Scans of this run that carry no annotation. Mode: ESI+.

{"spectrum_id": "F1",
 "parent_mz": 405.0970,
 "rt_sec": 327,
 "masses": [405.096,387.085,360.099,359.091,86.096,84.081],
 "heights": [100,19,11,10,5,5]}

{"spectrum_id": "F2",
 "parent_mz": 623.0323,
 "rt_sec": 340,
 "masses": [623.031,558.017,541.011,540.006,477.990,475.993,457.227,455.988,415.973,413.976,393.971,351.961,331.953,329.958,289.944,269.938,229.118,201.123],
 "heights": [99,29,13,100,51,34,14,28,24,29,46,26,32,13,25,17,16,54]}

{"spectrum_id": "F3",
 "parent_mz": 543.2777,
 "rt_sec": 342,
 "masses": [314.130,313.126,251.126,210.083,209.078,127.037,86.096],
 "heights": [12,100,6,5,59,4,7]}

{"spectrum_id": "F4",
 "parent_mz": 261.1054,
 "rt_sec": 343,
 "masses": [198.112,197.107,120.064,100.075],
 "heights": [20,100,5,5]}

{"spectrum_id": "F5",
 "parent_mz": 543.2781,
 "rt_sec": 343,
 "masses": [314.130,313.125,251.124,209.078,127.037,86.096],
 "heights": [14,100,6,47,5,8]}

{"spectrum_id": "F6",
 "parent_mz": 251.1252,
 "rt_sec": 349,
 "masses": [251.125,235.132,207.137,121.028,95.048,70.065],
 "heights": [100,4,2,2,2,2]}

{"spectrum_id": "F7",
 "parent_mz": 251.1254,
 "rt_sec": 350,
 "masses": [251.125,235.133],
 "heights": [100,1]}

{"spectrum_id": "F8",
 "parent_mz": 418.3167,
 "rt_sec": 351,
 "masses": [189.168,188.164,143.162,142.159],
 "heights": [10,97,12,100]}

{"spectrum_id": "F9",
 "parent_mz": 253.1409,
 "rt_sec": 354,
 "masses": [253.141,251.125],
 "heights": [100,13]}

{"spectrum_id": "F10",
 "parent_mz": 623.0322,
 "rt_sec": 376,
 "masses": [623.032,558.017,540.007,477.990,475.994,457.265,455.990,415.974,413.977,393.972,351.960,344.181,331.954,289.945,215.139,188.150,187.144,86.096],
 "heights": [100,31,70,45,36,19,25,19,23,47,21,21,25,17,47,11,69,16]}

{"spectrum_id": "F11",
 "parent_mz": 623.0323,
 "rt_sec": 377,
 "masses": [623.032,558.018,540.007,477.990,475.995,457.984,455.987,415.973,413.978,393.970,353.960,351.959,331.955,289.943,215.140,187.144,125.991,86.096],
 "heights": [100,26,74,37,35,11,30,19,22,39,10,16,21,17,26,32,10,11]}

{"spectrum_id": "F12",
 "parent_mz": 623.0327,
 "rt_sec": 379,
 "masses": [623.032,558.017,541.009,540.007,477.989,475.994,455.988,415.973,413.977,393.970,351.960,333.949,331.955,311.948,291.941,289.944,269.937,187.145],
 "heights": [100,22,11,69,42,28,23,15,22,39,15,10,23,11,11,11,10,14]}

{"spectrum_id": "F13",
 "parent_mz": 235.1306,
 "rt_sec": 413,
 "masses": [235.130,234.146],
 "heights": [100,4]}

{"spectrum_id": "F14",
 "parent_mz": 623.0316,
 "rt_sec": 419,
 "masses": [623.030,558.018,541.009,540.006,477.991,475.995,457.983,455.990,415.974,413.976,395.967,393.972,351.960,331.953,291.939,289.942,269.935,125.992],
 "heights": [100,24,10,63,28,28,9,22,14,19,8,31,15,22,9,16,11,10]}

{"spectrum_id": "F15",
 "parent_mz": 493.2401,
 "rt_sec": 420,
 "masses": [282.105,281.100,280.190,279.156,236.134,235.131,195.064,89.060],
 "heights": [13,84,12,17,9,100,5,6]}

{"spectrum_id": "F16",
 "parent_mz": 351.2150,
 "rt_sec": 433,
 "masses": [351.214,349.198,336.214,142.047],
 "heights": [100,26,26,15]}

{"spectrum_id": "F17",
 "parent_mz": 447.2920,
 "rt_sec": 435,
 "masses": [447.293,137.046,136.061],
 "heights": [100,29,3]}

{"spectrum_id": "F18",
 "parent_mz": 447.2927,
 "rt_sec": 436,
 "masses": [447.293,137.046,136.061,130.085,84.080],
 "heights": [100,28,5,3,4]}

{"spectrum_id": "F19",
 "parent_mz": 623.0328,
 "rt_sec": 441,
 "masses": [623.031,558.018,541.007,540.007,477.988,475.994,455.987,415.972,413.977,393.971,353.955,351.959,331.953,291.938,290.927,289.942,269.936,125.991],
 "heights": [100,28,12,88,48,33,28,23,30,48,10,18,26,12,12,16,15,14]}

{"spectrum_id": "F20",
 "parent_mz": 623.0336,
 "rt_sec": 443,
 "masses": [623.031,558.015,540.006,477.989,475.994,457.982,455.988,415.971,413.976,393.969,366.225,351.958,333.949,331.954,291.937,290.929,289.943,269.936],
 "heights": [100,26,76,35,31,9,25,19,25,44,11,17,9,29,11,9,18,11]}

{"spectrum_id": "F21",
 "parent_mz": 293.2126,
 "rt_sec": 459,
 "masses": [293.216,291.146,277.216,275.200,209.078,109.100,105.069,95.085],
 "heights": [98,52,47,28,100,21,23,30]}

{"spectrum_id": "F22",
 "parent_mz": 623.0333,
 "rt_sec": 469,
 "masses": [623.032,558.016,540.006,477.990,475.994,455.986,415.973,413.977,393.971,353.230,351.961,351.214,331.953,295.115,289.943,269.936,209.078,125.991],
 "heights": [69,15,48,25,17,15,10,17,22,54,11,19,16,100,13,7,8,8]}

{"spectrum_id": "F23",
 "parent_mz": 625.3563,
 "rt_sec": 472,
 "masses": [623.030,355.238,354.233,353.230,352.216,351.215,297.122,296.118,295.225,295.115,277.217,209.079,155.106],
 "heights": [9,2,8,41,2,5,2,13,4,100,2,8,2]}

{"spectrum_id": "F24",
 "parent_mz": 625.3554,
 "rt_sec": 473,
 "masses": [623.032,354.233,353.229,352.216,351.215,297.122,296.119,295.226,295.115,277.216,209.078,155.107],
 "heights": [8,7,48,2,5,1,12,5,100,3,7,2]}

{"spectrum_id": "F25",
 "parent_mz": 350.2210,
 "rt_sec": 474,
 "masses": [277.217,173.117,155.107],
 "heights": [86,90,100]}

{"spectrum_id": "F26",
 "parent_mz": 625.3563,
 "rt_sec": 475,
 "masses": [623.032,354.233,353.230,352.217,351.216,297.120,296.118,295.226,295.115,277.218,210.082,209.078,155.107],
 "heights": [11,7,44,2,6,1,12,4,100,2,2,8,1]}

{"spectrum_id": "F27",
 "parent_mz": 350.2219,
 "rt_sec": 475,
 "masses": [277.217,155.107,109.101],
 "heights": [100,68,67]}

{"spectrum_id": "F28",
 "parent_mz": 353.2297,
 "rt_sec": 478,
 "masses": [353.229,351.214],
 "heights": [100,27]}

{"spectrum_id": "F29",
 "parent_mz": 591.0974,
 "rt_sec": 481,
 "masses": [591.096,570.102,569.100,560.594,560.096,532.567,532.068,531.568,523.064,522.561,310.030,292.021,274.010,270.001,251.989,219.059,111.985,76.075],
 "heights": [24,12,23,14,24,13,17,27,14,19,19,22,13,32,31,13,31,100]}

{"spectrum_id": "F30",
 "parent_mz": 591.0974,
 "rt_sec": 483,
 "masses": [591.097,569.102,560.600,560.096,551.090,532.569,532.069,531.567,531.078,522.561,502.546,310.031,292.021,270.000,251.989,219.059,111.985,76.075],
 "heights": [22,25,11,26,12,12,22,29,11,20,11,23,24,36,45,12,38,100]}

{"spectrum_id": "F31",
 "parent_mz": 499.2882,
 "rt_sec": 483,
 "masses": [499.288,203.053],
 "heights": [100,4]}

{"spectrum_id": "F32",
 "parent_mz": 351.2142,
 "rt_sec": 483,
 "masses": [351.214,349.198],
 "heights": [100,14]}

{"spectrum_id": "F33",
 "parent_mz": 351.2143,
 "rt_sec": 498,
 "masses": [351.214,349.199],
 "heights": [100,13]}

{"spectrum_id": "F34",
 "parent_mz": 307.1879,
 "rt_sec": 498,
 "masses": [307.189,305.172],
 "heights": [100,5]}

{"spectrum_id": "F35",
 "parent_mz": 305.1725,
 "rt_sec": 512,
 "masses": [305.172],
 "heights": [100]}

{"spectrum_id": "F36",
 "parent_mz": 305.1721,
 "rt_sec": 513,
 "masses": [305.172],
 "heights": [100]}

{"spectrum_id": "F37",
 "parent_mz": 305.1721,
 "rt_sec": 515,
 "masses": [305.173],
 "heights": [100]}

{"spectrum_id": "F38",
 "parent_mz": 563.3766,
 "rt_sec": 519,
 "masses": [563.377,309.131,307.187,305.174,279.157],
 "heights": [100,5,5,7,13]}

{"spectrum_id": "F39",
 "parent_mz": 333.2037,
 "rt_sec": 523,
 "masses": [333.204,315.192],
 "heights": [100,14]}

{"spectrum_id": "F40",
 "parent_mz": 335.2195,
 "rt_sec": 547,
 "masses": [335.219,333.203],
 "heights": [100,10]}

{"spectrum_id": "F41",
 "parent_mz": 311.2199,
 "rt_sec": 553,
 "masses": [311.219,309.204,295.226,277.216,275.201,135.119,121.102,109.101,107.086,95.085,93.069,91.054,83.086,81.070,79.055],
 "heights": [100,14,17,17,5,5,5,5,7,8,8,7,6,7,6]}

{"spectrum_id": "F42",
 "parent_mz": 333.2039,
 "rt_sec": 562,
 "masses": [333.204,331.190],
 "heights": [100,4]}

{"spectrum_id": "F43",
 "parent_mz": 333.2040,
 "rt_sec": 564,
 "masses": [333.203],
 "heights": [100]}

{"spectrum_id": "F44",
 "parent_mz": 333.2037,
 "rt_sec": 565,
 "masses": [333.203,331.187],
 "heights": [100,2]}

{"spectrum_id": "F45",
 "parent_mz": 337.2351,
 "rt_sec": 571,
 "masses": [337.235,335.219],
 "heights": [100,13]}

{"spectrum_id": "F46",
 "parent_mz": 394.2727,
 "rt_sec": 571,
 "masses": [377.263,376.259,303.188,302.185,293.188,292.201,275.175,209.129],
 "heights": [27,100,6,19,11,14,6,10]}

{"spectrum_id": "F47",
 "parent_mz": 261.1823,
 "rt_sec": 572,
 "masses": [261.183,93.070],
 "heights": [100,4]}

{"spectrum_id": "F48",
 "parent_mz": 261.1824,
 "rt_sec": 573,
 "masses": [261.182,183.091,93.070,79.054],
 "heights": [100,4,4,2]}

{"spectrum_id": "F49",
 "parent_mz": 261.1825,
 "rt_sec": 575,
 "masses": [261.182,183.091,95.085,93.070,79.054],
 "heights": [100,2,2,2,2]}

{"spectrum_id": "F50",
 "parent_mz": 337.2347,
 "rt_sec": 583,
 "masses": [337.235,335.220],
 "heights": [100,12]}

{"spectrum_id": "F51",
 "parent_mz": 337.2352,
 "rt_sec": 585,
 "masses": [337.235,335.220],
 "heights": [100,31]}

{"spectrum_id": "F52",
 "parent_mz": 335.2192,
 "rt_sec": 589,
 "masses": [335.219,333.204],
 "heights": [100,6]}

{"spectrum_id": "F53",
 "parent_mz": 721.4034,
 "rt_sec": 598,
 "masses": [410.175,409.175,337.233,336.223,335.219,333.202],
 "heights": [2,12,9,18,100,3]}

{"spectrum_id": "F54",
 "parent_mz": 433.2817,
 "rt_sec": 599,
 "masses": [433.280,415.272,298.136,297.132,138.047,137.045,134.068,133.065,105.069],
 "heights": [47,5,3,4,6,100,8,41,3]}

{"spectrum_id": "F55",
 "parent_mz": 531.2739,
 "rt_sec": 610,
 "masses": [531.273,411.183,397.201,307.118,263.128,243.102,135.080,134.068,133.065,120.089,119.085,111.044,107.085,91.054,85.029,83.049],
 "heights": [8,1,2,1,5,2,3,1,11,10,100,2,2,3,1,1]}

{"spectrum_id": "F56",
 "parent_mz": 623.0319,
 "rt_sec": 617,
 "masses": [623.032,558.017,540.006,477.988,475.994,457.984,455.988,437.192,415.972,413.977,393.971,351.961,335.219,331.954,324.213,291.939,289.944,269.937],
 "heights": [100,25,72,37,24,9,19,11,16,19,30,13,15,17,9,9,13,10]}

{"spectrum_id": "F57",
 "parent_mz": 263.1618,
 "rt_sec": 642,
 "masses": [263.162,261.139,184.096,183.092,156.080,129.069],
 "heights": [100,19,5,18,7,5]}

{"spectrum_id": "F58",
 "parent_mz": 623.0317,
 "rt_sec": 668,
 "masses": [623.032,558.016,540.006,477.989,475.994,455.988,415.974,413.978,393.971,353.955,351.958,331.955,329.957,291.939,290.926,289.942,269.937,125.991],
 "heights": [100,21,72,42,28,25,23,29,34,13,16,28,10,10,17,13,11,11]}

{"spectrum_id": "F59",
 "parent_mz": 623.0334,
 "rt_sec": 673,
 "masses": [623.032,558.016,541.012,540.006,477.990,475.996,455.988,415.972,413.976,393.971,353.954,351.960,331.955,329.956,290.925,289.942,269.935,125.992],
 "heights": [100,33,11,81,40,32,25,19,29,40,9,18,28,13,10,17,16,11]}

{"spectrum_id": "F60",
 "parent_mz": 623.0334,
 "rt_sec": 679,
 "masses": [623.031,558.015,540.006,477.990,475.994,455.987,415.974,413.977,393.971,353.956,351.959,331.953,291.938,290.927,289.944,287.949,269.937,125.991],
 "heights": [100,36,82,42,52,32,28,26,39,12,20,28,10,10,23,12,14,18]}

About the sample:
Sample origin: Burkholderia cenocepacia
Acquired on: impact II
Medium: synthetic CF sputum medium (SCFM2)
Strain: K56-2
Genotype: hmgA mutant (pyomelanin-producing)
Method: positive mode, impact II
Data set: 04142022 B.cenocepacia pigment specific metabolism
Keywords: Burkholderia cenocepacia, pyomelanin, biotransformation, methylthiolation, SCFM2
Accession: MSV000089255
